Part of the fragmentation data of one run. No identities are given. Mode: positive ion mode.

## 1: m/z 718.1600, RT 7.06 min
283.214 [7%]
285.151 [100%]
286.241 [48%]
309.163 [33%]
310.161 [24%]
311.267 [7%]
312.291 [3%]
467.202 [4%]
493.321 [2%]
518.284 [1%]
519.420 [18%]
520.438 [35%]
535.893 [2%]
536.566 [8%]
537.238 [37%]
538.241 [61%]
664.376 [1%]
681.356 [6%]
682.436 [12%]
698.428 [5%]
699.224 [12%]
700.105 [8%]

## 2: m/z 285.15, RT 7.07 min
78.027 [2%]
81.035 [30%]
82.019 [10%]
83.120 [10%]
83.982 [2%]
85.042 [7%]
88.901 [8%]
94.993 [77%]
96.129 [10%]
97.110 [19%]
99.121 [5%]
103.051 [13%]
109.034 [42%]
111.067 [25%]
112.008 [2%]
117.031 [10%]
122.124 [2%]
123.152 [27%]
124.122 [9%]
125.147 [3%]
134.979 [3%]
136.070 [3%]
137.087 [26%]
138.074 [7%]
143.092 [3%]
145.110 [2%]
148.983 [2%]
151.032 [4%]
157.060 [3%]
163.093 [2%]
192.161 [12%]
210.094 [7%]
211.130 [46%]
212.123 [5%]
229.132 [100%]
230.291 [24%]

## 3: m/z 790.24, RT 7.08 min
239.258 [2%]
241.171 [4%]
243.235 [2%]
257.219 [3%]
258.248 [2%]
259.263 [3%]
260.219 [2%]
307.304 [2%]
308.260 [1%]
331.164 [6%]
332.289 [4%]
333.194 [36%]
334.210 [19%]
335.293 [13%]
336.269 [10%]
337.305 [2%]
360.269 [1%]
473.316 [1%]
496.254 [2%]
499.263 [2%]
500.368 [4%]
517.329 [7%]
518.410 [6%]
526.461 [2%]
591.417 [7%]
592.452 [15%]
609.369 [57%]
610.388 [100%]
611.335 [3%]
718.397 [2%]
736.392 [3%]
753.385 [9%]
754.366 [14%]
770.455 [2%]
771.318 [8%]
772.325 [5%]

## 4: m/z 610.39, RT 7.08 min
197.056 [14%]
239.137 [26%]
241.181 [33%]
243.092 [17%]
256.306 [14%]
259.202 [28%]
260.193 [15%]
277.221 [14%]
281.141 [12%]
283.254 [17%]
309.275 [14%]
331.239 [19%]
333.293 [59%]
334.333 [29%]
335.254 [49%]
336.356 [22%]
377.379 [12%]
380.332 [14%]
392.349 [11%]
394.195 [12%]
431.383 [12%]
447.431 [17%]
487.440 [11%]
499.270 [25%]
500.387 [39%]
517.533 [41%]
518.401 [83%]
525.496 [19%]
526.564 [18%]
535.645 [39%]
539.589 [12%]
553.566 [13%]
568.201 [13%]
573.471 [18%]
591.411 [88%]
592.405 [100%]

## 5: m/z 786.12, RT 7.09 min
237.178 [1%]
239.132 [4%]
241.207 [4%]
243.212 [1%]
255.145 [1%]
257.164 [4%]
259.290 [4%]
265.122 [1%]
267.106 [1%]
285.307 [2%]
305.258 [11%]
307.230 [2%]
329.134 [2%]
331.251 [14%]
333.231 [56%]
335.287 [7%]
349.374 [1%]
351.355 [1%]
359.279 [11%]
361.276 [2%]
365.359 [1%]
431.274 [1%]
445.342 [1%]
467.301 [1%]
485.355 [1%]
495.372 [2%]
497.476 [5%]
515.381 [8%]
533.440 [1%]
537.427 [2%]
589.501 [13%]
607.495 [100%]
733.458 [2%]
751.360 [19%]
767.698 [2%]
769.020 [6%]

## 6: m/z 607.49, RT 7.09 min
197.186 [12%]
211.105 [11%]
213.070 [17%]
221.163 [8%]
223.175 [8%]
227.147 [9%]
235.292 [9%]
237.118 [9%]
241.228 [14%]
243.252 [12%]
251.292 [8%]
255.149 [12%]
257.119 [21%]
259.213 [17%]
267.238 [10%]
277.175 [8%]
279.197 [8%]
293.088 [9%]
295.112 [10%]
305.191 [11%]
331.302 [26%]
333.267 [37%]
335.336 [32%]
349.314 [10%]
363.237 [11%]
375.330 [10%]
377.266 [11%]
385.392 [9%]
391.217 [10%]
393.243 [9%]
401.280 [11%]
497.512 [34%]
515.436 [90%]
533.291 [23%]
551.550 [9%]
589.459 [100%]

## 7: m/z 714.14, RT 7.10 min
283.239 [25%]
309.275 [29%]
311.284 [2%]
329.223 [1%]
365.363 [1%]
397.218 [1%]
439.416 [1%]
445.275 [1%]
451.372 [2%]
517.411 [89%]
533.311 [2%]
534.715 [17%]
535.398 [100%]
597.434 [2%]
661.650 [1%]
679.452 [12%]
694.889 [2%]
695.610 [4%]
696.536 [7%]
697.381 [5%]

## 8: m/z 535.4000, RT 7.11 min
209.041 [1%]
217.072 [3%]
227.239 [1%]
235.142 [2%]
251.090 [2%]
283.293 [6%]
285.277 [2%]
309.352 [4%]
335.348 [2%]
343.206 [1%]
349.417 [1%]
351.384 [2%]
363.388 [2%]
391.414 [1%]
423.474 [1%]
425.404 [6%]
443.435 [30%]
460.777 [1%]
461.483 [18%]
499.551 [4%]
517.426 [100%]

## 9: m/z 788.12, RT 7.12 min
237.223 [3%]
239.203 [3%]
241.192 [6%]
242.169 [3%]
255.185 [2%]
257.222 [5%]
259.223 [4%]
267.291 [2%]
305.156 [13%]
306.299 [5%]
331.195 [18%]
332.279 [8%]
333.216 [88%]
334.281 [32%]
335.247 [9%]
336.245 [4%]
359.276 [13%]
360.312 [5%]
403.376 [2%]
495.157 [5%]
497.385 [6%]
498.448 [6%]
515.340 [9%]
516.418 [7%]
533.529 [2%]
589.421 [15%]
590.463 [13%]
607.383 [100%]
608.404 [96%]
609.508 [5%]
733.351 [3%]
751.439 [21%]
752.497 [19%]
768.314 [4%]
769.178 [15%]
770.242 [7%]

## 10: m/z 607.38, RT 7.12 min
175.147 [12%]
211.081 [10%]
225.079 [11%]
235.200 [10%]
241.107 [27%]
253.186 [15%]
257.227 [36%]
259.268 [17%]
265.091 [18%]
277.019 [19%]
297.171 [15%]
317.166 [10%]
321.217 [13%]
329.247 [12%]
331.203 [11%]
333.281 [59%]
334.288 [13%]
335.245 [23%]
359.173 [18%]
377.325 [13%]
379.390 [11%]
394.361 [10%]
413.279 [24%]
417.307 [10%]
419.459 [14%]
433.318 [10%]
497.394 [34%]
498.261 [18%]
512.044 [14%]
515.453 [87%]
516.428 [37%]
523.331 [11%]
533.475 [23%]
579.541 [12%]
589.434 [100%]
590.424 [38%]

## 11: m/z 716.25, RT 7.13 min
283.145 [19%]
284.199 [11%]
285.244 [54%]
309.224 [36%]
310.216 [15%]
311.320 [4%]
312.250 [1%]
517.410 [18%]
518.409 [77%]
519.478 [20%]
534.156 [2%]
535.403 [37%]
536.385 [100%]
537.289 [23%]
662.286 [1%]
679.736 [2%]
680.451 [11%]
681.374 [6%]
696.629 [1%]
697.616 [10%]
698.629 [6%]
699.330 [2%]

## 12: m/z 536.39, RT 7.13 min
161.209 [2%]
191.094 [1%]
209.231 [1%]
231.221 [1%]
235.292 [3%]
278.236 [1%]
283.255 [4%]
284.245 [4%]
285.279 [2%]
286.041 [1%]
293.088 [1%]
307.286 [1%]
309.332 [7%]
310.320 [3%]
317.306 [1%]
318.193 [2%]
362.283 [1%]
364.296 [3%]
392.424 [2%]
420.398 [1%]
425.491 [5%]
426.470 [5%]
443.335 [12%]
444.452 [33%]
445.486 [2%]
461.467 [8%]
462.406 [9%]
463.492 [2%]
494.389 [1%]
500.511 [3%]
517.377 [28%]
518.460 [100%]
519.401 [10%]

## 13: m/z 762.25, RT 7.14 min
229.182 [1%]
231.152 [3%]
257.211 [2%]
259.268 [1%]
305.241 [6%]
307.175 [4%]
309.169 [22%]
311.272 [2%]
331.210 [2%]
333.302 [9%]
334.301 [2%]
335.246 [47%]
337.334 [9%]
455.448 [1%]
467.202 [2%]
473.409 [5%]
485.433 [1%]
491.366 [12%]
499.437 [1%]
509.522 [2%]
513.425 [2%]
547.430 [2%]
564.593 [2%]
565.481 [23%]
581.387 [4%]
582.661 [16%]
583.392 [100%]
595.267 [2%]
669.363 [1%]
709.090 [2%]
725.406 [2%]
726.500 [2%]
727.358 [12%]
743.249 [9%]
744.511 [3%]
745.323 [3%]

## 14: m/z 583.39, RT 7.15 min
211.115 [14%]
213.009 [8%]
223.068 [6%]
225.197 [8%]
228.959 [8%]
231.089 [6%]
241.233 [7%]
242.875 [8%]
257.245 [7%]
277.218 [6%]
281.079 [7%]
285.220 [6%]
305.229 [7%]
309.303 [14%]
311.145 [8%]
323.293 [9%]
331.395 [7%]
335.291 [20%]
337.242 [10%]
381.371 [7%]
395.328 [8%]
403.370 [13%]
407.282 [7%]
435.420 [6%]
457.362 [6%]
459.360 [7%]
473.416 [25%]
489.691 [8%]
490.404 [11%]
491.400 [94%]
499.389 [13%]
509.397 [25%]
513.449 [15%]
547.468 [8%]
564.512 [13%]
565.415 [100%]

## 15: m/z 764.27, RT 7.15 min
231.172 [2%]
305.209 [5%]
306.272 [1%]
307.260 [3%]
308.314 [2%]
309.299 [23%]
310.262 [7%]
311.233 [5%]
331.196 [2%]
333.332 [5%]
335.210 [60%]
336.232 [24%]
337.265 [11%]
338.299 [3%]
473.409 [4%]
474.303 [3%]
491.320 [12%]
492.379 [8%]
495.332 [2%]
509.330 [3%]
510.504 [2%]
513.325 [2%]
565.424 [20%]
566.421 [17%]
567.506 [2%]
583.361 [100%]
584.406 [78%]
585.534 [15%]
709.479 [3%]
710.489 [2%]
727.283 [15%]
728.370 [11%]
744.264 [5%]
745.154 [13%]
746.231 [4%]
747.379 [8%]

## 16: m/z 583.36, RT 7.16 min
213.042 [5%]
229.097 [10%]
231.160 [6%]
241.155 [8%]
257.155 [7%]
265.269 [5%]
277.293 [6%]
279.233 [6%]
281.149 [6%]
285.214 [5%]
293.246 [5%]
307.320 [6%]
309.298 [17%]
333.314 [8%]
335.303 [24%]
337.131 [6%]
349.276 [10%]
351.318 [6%]
353.196 [6%]
389.357 [8%]
407.260 [5%]
455.235 [10%]
473.407 [30%]
474.388 [15%]
485.298 [9%]
491.396 [71%]
492.508 [56%]
499.307 [5%]
509.412 [25%]
510.420 [23%]
541.794 [5%]
547.511 [5%]
548.551 [6%]
555.426 [6%]
565.388 [100%]
566.441 [58%]

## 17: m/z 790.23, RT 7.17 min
241.240 [3%]
242.286 [2%]
243.130 [2%]
257.066 [2%]
259.191 [3%]
260.222 [1%]
307.196 [3%]
308.220 [2%]
331.277 [6%]
332.355 [4%]
333.225 [34%]
334.215 [22%]
335.220 [14%]
336.293 [8%]
337.234 [2%]
338.334 [2%]
432.943 [2%]
496.242 [2%]
499.519 [2%]
500.379 [3%]
517.369 [6%]
518.474 [3%]
526.442 [3%]
540.420 [1%]
554.136 [1%]
591.602 [7%]
592.446 [12%]
609.388 [44%]
610.405 [100%]
611.526 [3%]
736.440 [2%]
753.359 [5%]
754.402 [14%]
770.223 [1%]
771.290 [5%]
772.353 [5%]

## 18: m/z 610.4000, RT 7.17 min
184.896 [10%]
230.914 [10%]
239.168 [11%]
240.136 [10%]
241.109 [18%]
243.216 [18%]
257.071 [25%]
259.146 [17%]
293.223 [13%]
297.367 [11%]
331.197 [26%]
333.295 [43%]
334.234 [23%]
335.262 [32%]
336.277 [12%]
338.341 [16%]
339.380 [10%]
351.397 [12%]
367.281 [10%]
419.329 [14%]
433.464 [10%]
460.061 [14%]
498.821 [11%]
499.543 [10%]
500.408 [24%]
513.144 [10%]
517.442 [60%]
518.361 [39%]
525.392 [18%]
526.507 [12%]
535.480 [23%]
536.493 [14%]
554.509 [11%]
574.395 [11%]
591.369 [82%]
592.494 [100%]

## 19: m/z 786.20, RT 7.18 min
239.178 [2%]
241.163 [6%]
243.260 [2%]
255.114 [2%]
257.160 [5%]
259.123 [2%]
267.281 [2%]
285.208 [2%]
305.218 [12%]
307.195 [2%]
331.185 [13%]
333.220 [62%]
335.350 [6%]
359.223 [8%]
361.334 [2%]
375.233 [2%]
403.270 [1%]
431.350 [2%]
455.335 [1%]
467.282 [2%]
483.380 [2%]
495.284 [2%]
497.365 [5%]
515.396 [9%]
523.302 [2%]
525.292 [1%]
533.467 [2%]
537.398 [2%]
589.421 [15%]
605.462 [1%]
607.370 [100%]
715.463 [2%]
733.386 [2%]
751.306 [20%]
768.254 [2%]
769.177 [5%]

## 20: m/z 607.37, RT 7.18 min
213.120 [8%]
239.267 [9%]
241.112 [16%]
243.283 [11%]
257.196 [20%]
259.168 [11%]
265.188 [10%]
279.095 [8%]
285.205 [8%]
295.363 [11%]
305.325 [7%]
309.234 [8%]
331.196 [25%]
333.291 [39%]
335.361 [27%]
349.412 [7%]
353.261 [10%]
357.174 [9%]
359.314 [9%]
365.339 [9%]
375.316 [8%]
377.318 [8%]
391.246 [7%]
405.377 [10%]
431.369 [7%]
473.397 [7%]
497.463 [18%]
509.426 [6%]
515.396 [68%]
523.480 [7%]
533.458 [20%]
537.468 [7%]
551.381 [13%]
565.420 [14%]
579.418 [7%]
589.440 [100%]

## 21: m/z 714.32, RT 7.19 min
283.217 [19%]
309.195 [24%]
311.293 [2%]
437.443 [1%]
517.363 [79%]
533.709 [2%]
535.262 [100%]
597.387 [2%]
679.299 [10%]
695.235 [2%]
696.237 [2%]
697.086 [6%]

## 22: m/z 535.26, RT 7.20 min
209.038 [1%]
217.208 [2%]
219.098 [1%]
283.219 [5%]
285.355 [1%]
289.336 [2%]
309.152 [5%]
327.165 [1%]
335.186 [2%]
349.351 [2%]
351.284 [1%]
359.371 [1%]
363.367 [2%]
377.221 [1%]
425.455 [6%]
437.371 [1%]
443.379 [30%]
461.414 [21%]
499.420 [3%]
517.436 [100%]

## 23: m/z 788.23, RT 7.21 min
239.217 [3%]
242.213 [2%]
243.187 [3%]
255.268 [2%]
257.178 [4%]
258.222 [3%]
259.228 [5%]
305.205 [9%]
306.321 [6%]
331.170 [13%]
332.157 [9%]
333.180 [74%]
334.226 [40%]
335.292 [12%]
336.270 [3%]
359.275 [7%]
360.249 [4%]
495.291 [4%]
498.384 [3%]
515.328 [5%]
516.384 [8%]
517.374 [3%]
534.453 [2%]
589.442 [9%]
590.485 [14%]
591.488 [5%]
607.413 [47%]
608.373 [100%]
609.480 [39%]
734.406 [3%]
751.311 [9%]
752.375 [20%]
753.412 [6%]
769.106 [8%]
770.154 [11%]
771.325 [2%]

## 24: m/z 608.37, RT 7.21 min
201.147 [10%]
213.179 [14%]
214.960 [12%]
237.101 [11%]
239.195 [23%]
254.989 [24%]
257.187 [16%]
259.187 [9%]
267.061 [11%]
269.222 [10%]
295.238 [9%]
297.240 [10%]
303.270 [12%]
305.364 [10%]
310.298 [9%]
319.232 [11%]
329.329 [12%]
331.254 [17%]
332.181 [10%]
333.290 [42%]
334.297 [25%]
335.254 [14%]
366.159 [12%]
403.674 [9%]
492.471 [18%]
497.408 [10%]
498.387 [24%]
515.303 [22%]
516.421 [47%]
517.393 [12%]
533.592 [13%]
534.367 [11%]
538.254 [19%]
566.558 [11%]
589.308 [30%]
590.502 [100%]

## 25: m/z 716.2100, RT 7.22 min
283.260 [16%]
284.199 [10%]
285.177 [31%]
309.192 [28%]
310.289 [13%]
311.306 [3%]
312.268 [1%]
445.259 [1%]
517.376 [21%]
518.380 [79%]
519.376 [14%]
535.289 [37%]
536.312 [100%]
537.236 [12%]
662.440 [2%]
679.406 [2%]
680.345 [14%]
681.358 [3%]
683.213 [2%]
696.572 [5%]
697.550 [5%]
698.450 [7%]
699.330 [2%]

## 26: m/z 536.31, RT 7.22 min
217.209 [1%]
229.040 [2%]
235.290 [3%]
242.928 [2%]
264.922 [1%]
283.246 [3%]
284.123 [1%]
285.227 [4%]
304.268 [2%]
307.272 [2%]
310.292 [3%]
321.401 [1%]
332.274 [1%]
349.418 [2%]
362.438 [1%]
364.140 [2%]
378.346 [1%]
380.462 [2%]
426.392 [2%]
434.458 [2%]
443.347 [18%]
444.457 [25%]
445.404 [2%]
448.280 [1%]
452.386 [2%]
461.411 [8%]
462.387 [20%]
500.516 [5%]
517.362 [33%]
518.370 [100%]
519.531 [4%]

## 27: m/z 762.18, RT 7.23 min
231.180 [3%]
239.060 [2%]
243.183 [2%]
281.198 [2%]
305.267 [10%]
306.290 [2%]
307.270 [6%]
309.167 [17%]
331.288 [3%]
333.210 [13%]
334.383 [5%]
335.283 [46%]
431.378 [2%]
455.381 [2%]
459.302 [2%]
473.333 [5%]
489.403 [2%]
491.395 [11%]
495.243 [2%]
509.134 [2%]
537.150 [1%]
563.318 [3%]
565.328 [24%]
581.339 [16%]
582.513 [16%]
583.504 [100%]
595.254 [2%]
655.477 [2%]
709.537 [1%]
725.274 [7%]
726.550 [4%]
727.409 [14%]
742.388 [2%]
743.359 [8%]
744.550 [7%]
745.400 [4%]

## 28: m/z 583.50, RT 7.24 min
183.140 [5%]
213.073 [6%]
225.019 [5%]
229.231 [5%]
231.294 [6%]
239.069 [7%]
257.228 [7%]
267.136 [5%]
283.240 [4%]
295.081 [4%]
305.218 [6%]
307.237 [5%]
309.229 [18%]
323.245 [11%]
325.331 [6%]
333.220 [5%]
335.353 [12%]
337.267 [8%]
339.343 [6%]
375.138 [6%]
389.273 [5%]
405.453 [6%]
421.367 [5%]
443.337 [4%]
455.345 [5%]
473.424 [33%]
487.178 [5%]
491.375 [75%]
499.311 [5%]
508.920 [6%]
509.557 [9%]
540.740 [5%]
541.502 [4%]
547.486 [6%]
564.261 [9%]
565.403 [100%]

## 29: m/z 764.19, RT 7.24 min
231.113 [2%]
305.186 [3%]
307.236 [3%]
309.192 [25%]
310.270 [5%]
311.306 [4%]
331.248 [2%]
333.331 [3%]
335.288 [58%]
336.313 [21%]
337.266 [10%]
338.356 [4%]
351.316 [1%]
353.305 [1%]
467.251 [2%]
473.256 [4%]
474.453 [3%]
491.424 [9%]
492.442 [5%]
499.221 [1%]
509.457 [2%]
565.383 [18%]
566.404 [14%]
567.532 [3%]
582.114 [2%]
583.414 [100%]
584.369 [69%]
585.477 [10%]
709.482 [2%]
710.464 [2%]
727.302 [13%]
728.381 [11%]
744.377 [6%]
745.220 [8%]
746.139 [4%]
747.320 [8%]

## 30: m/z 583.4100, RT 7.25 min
213.110 [5%]
227.126 [4%]
229.104 [8%]
231.175 [7%]
261.275 [4%]
291.181 [4%]
297.251 [5%]
299.184 [4%]
307.306 [5%]
309.269 [10%]
310.230 [5%]
311.294 [5%]
321.307 [6%]
333.294 [6%]
335.249 [16%]
337.329 [7%]
351.319 [6%]
353.317 [8%]
369.111 [4%]
377.227 [4%]
381.431 [5%]
391.201 [4%]
445.422 [5%]
459.321 [5%]
473.400 [24%]
474.315 [10%]
491.321 [69%]
492.457 [28%]
499.308 [5%]
500.335 [6%]
509.408 [18%]
510.367 [19%]
528.408 [5%]
547.449 [9%]
565.403 [100%]
566.513 [40%]

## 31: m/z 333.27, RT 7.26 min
91.026 [4%]
92.899 [5%]
105.029 [14%]
107.064 [5%]
109.099 [4%]
116.968 [12%]
119.031 [21%]
120.959 [19%]
129.036 [8%]
131.079 [10%]
133.100 [20%]
135.102 [9%]
143.014 [4%]
145.018 [18%]
147.037 [11%]
149.103 [8%]
157.131 [6%]
159.024 [28%]
161.032 [51%]
163.098 [7%]
171.055 [28%]
173.025 [18%]
175.044 [14%]
185.055 [19%]
187.076 [5%]
189.082 [4%]
199.084 [12%]
211.144 [5%]
213.107 [13%]
231.137 [4%]
240.289 [6%]
241.136 [100%]
243.142 [10%]
259.182 [22%]
314.198 [4%]
315.172 [10%]

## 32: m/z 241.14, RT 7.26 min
91.040 [3%]
92.946 [2%]
95.080 [4%]
106.882 [6%]
109.140 [7%]
117.050 [19%]
119.110 [5%]
121.081 [8%]
129.054 [12%]
131.114 [18%]
132.049 [4%]
132.987 [16%]
134.936 [2%]
135.978 [2%]
142.972 [6%]
145.095 [28%]
147.139 [11%]
157.062 [25%]
159.060 [87%]
161.181 [10%]
171.076 [96%]
172.166 [3%]
173.146 [33%]
173.910 [4%]
174.965 [5%]
183.109 [6%]
185.041 [100%]
186.111 [2%]
196.793 [4%]
198.165 [7%]
199.083 [87%]
200.089 [5%]
211.052 [2%]
213.077 [73%]
214.065 [7%]
226.191 [2%]

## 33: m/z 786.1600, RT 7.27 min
239.190 [3%]
241.051 [6%]
243.167 [2%]
255.155 [1%]
257.115 [4%]
259.158 [3%]
267.125 [2%]
305.226 [10%]
329.206 [1%]
331.192 [16%]
333.321 [66%]
335.223 [9%]
351.300 [1%]
359.267 [6%]
361.176 [2%]
363.338 [2%]
377.309 [1%]
417.334 [1%]
467.311 [1%]
469.395 [2%]
485.305 [1%]
495.284 [4%]
497.505 [4%]
499.406 [2%]
515.415 [9%]
523.463 [2%]
525.519 [1%]
533.370 [2%]
589.482 [13%]
607.393 [100%]
733.401 [2%]
750.657 [3%]
751.317 [15%]
767.313 [1%]
768.482 [3%]
769.247 [5%]

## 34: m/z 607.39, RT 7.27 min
199.161 [14%]
213.122 [7%]
215.136 [12%]
231.289 [7%]
237.166 [7%]
239.213 [12%]
241.098 [24%]
243.258 [8%]
253.197 [11%]
257.102 [28%]
259.181 [17%]
265.165 [7%]
267.205 [9%]
281.318 [10%]
293.196 [9%]
305.323 [12%]
309.097 [9%]
329.181 [14%]
331.281 [16%]
333.193 [53%]
335.289 [16%]
337.298 [11%]
351.415 [9%]
359.183 [8%]
365.302 [7%]
377.373 [9%]
405.263 [7%]
431.337 [10%]
445.324 [8%]
479.326 [7%]
497.437 [30%]
509.424 [7%]
515.389 [84%]
523.318 [12%]
533.381 [19%]
589.341 [100%]

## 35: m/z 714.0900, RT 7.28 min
283.186 [21%]
285.314 [2%]
309.232 [28%]
311.277 [2%]
325.306 [1%]
443.372 [1%]
445.325 [1%]
461.222 [1%]
467.299 [1%]
516.402 [2%]
517.389 [100%]
533.298 [3%]
534.751 [30%]
535.398 [98%]
579.477 [2%]
597.363 [3%]
598.481 [1%]
661.248 [2%]
677.076 [1%]
679.382 [14%]
681.253 [1%]
695.453 [7%]
696.517 [8%]
697.361 [4%]

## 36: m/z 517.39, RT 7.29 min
187.009 [10%]
199.151 [13%]
201.208 [14%]
205.119 [5%]
215.116 [6%]
217.178 [5%]
223.102 [5%]
231.289 [6%]
243.259 [6%]
261.159 [6%]
263.330 [9%]
283.295 [8%]
291.191 [6%]
303.262 [8%]
309.288 [9%]
325.107 [7%]
327.324 [6%]
329.076 [7%]
343.227 [12%]
345.302 [6%]
355.253 [5%]
361.198 [6%]
363.334 [11%]
389.169 [6%]
401.472 [9%]
419.174 [5%]
421.222 [11%]
423.376 [12%]
425.519 [47%]
435.497 [10%]
442.835 [8%]
443.492 [78%]
447.346 [12%]
459.838 [6%]
461.310 [100%]
499.326 [31%]

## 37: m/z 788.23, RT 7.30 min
239.169 [3%]
241.183 [5%]
242.293 [3%]
253.093 [2%]
255.183 [2%]
257.100 [3%]
259.173 [3%]
267.329 [2%]
305.222 [12%]
306.145 [5%]
331.206 [13%]
332.253 [7%]
333.261 [62%]
334.234 [34%]
335.251 [8%]
336.193 [5%]
351.373 [2%]
359.238 [6%]
360.245 [4%]
393.387 [2%]
495.222 [2%]
497.242 [3%]
498.481 [4%]
515.324 [6%]
516.454 [8%]
589.485 [7%]
590.416 [15%]
607.378 [48%]
608.391 [100%]
609.447 [7%]
733.389 [2%]
734.399 [3%]
751.331 [7%]
752.409 [22%]
769.369 [11%]
770.289 [7%]

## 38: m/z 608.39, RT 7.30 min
237.156 [12%]
239.201 [12%]
240.103 [12%]
241.102 [25%]
253.178 [12%]
255.303 [14%]
256.758 [11%]
258.151 [18%]
267.248 [20%]
293.139 [11%]
297.230 [11%]
305.176 [17%]
311.285 [13%]
322.874 [12%]
331.274 [24%]
332.221 [11%]
333.209 [50%]
334.228 [29%]
335.301 [23%]
359.417 [17%]
367.044 [12%]
374.193 [13%]
385.330 [20%]
445.438 [12%]
458.092 [16%]
487.302 [11%]
497.070 [11%]
498.519 [13%]
515.564 [49%]
516.397 [54%]
517.428 [14%]
525.352 [11%]
533.457 [15%]
534.630 [16%]
589.581 [41%]
590.576 [100%]

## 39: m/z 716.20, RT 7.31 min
281.158 [1%]
283.130 [14%]
284.204 [11%]
285.220 [16%]
309.220 [26%]
310.215 [12%]
311.224 [5%]
312.347 [1%]
517.410 [18%]
518.403 [74%]
519.404 [11%]
534.676 [4%]
535.453 [38%]
536.362 [100%]
537.375 [10%]
678.473 [1%]
679.501 [1%]
680.329 [12%]
681.465 [4%]
684.084 [1%]
696.660 [5%]
697.557 [9%]
698.457 [9%]
699.371 [1%]

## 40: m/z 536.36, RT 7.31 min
201.856 [1%]
234.122 [1%]
235.295 [3%]
239.184 [1%]
283.236 [2%]
284.288 [2%]
285.190 [3%]
310.305 [3%]
316.320 [1%]
325.323 [1%]
326.286 [1%]
348.678 [1%]
350.192 [1%]
363.207 [1%]
365.764 [2%]
369.457 [2%]
378.398 [2%]
380.459 [1%]
422.384 [1%]
426.438 [4%]
443.693 [9%]
444.511 [30%]
446.321 [2%]
461.344 [6%]
462.396 [17%]
500.427 [5%]
517.359 [14%]
518.371 [100%]
519.391 [10%]

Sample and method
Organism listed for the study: Uncultured marine microbial community
Acquired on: LTQ
Material: marine particulate organic matter
Extract: intact polar lipids
Setting: water column depth 140 m
Method: positive ionization, LTQ
Title: Intact Polar Lipids from Marine Particulate Org Surface
MassIVE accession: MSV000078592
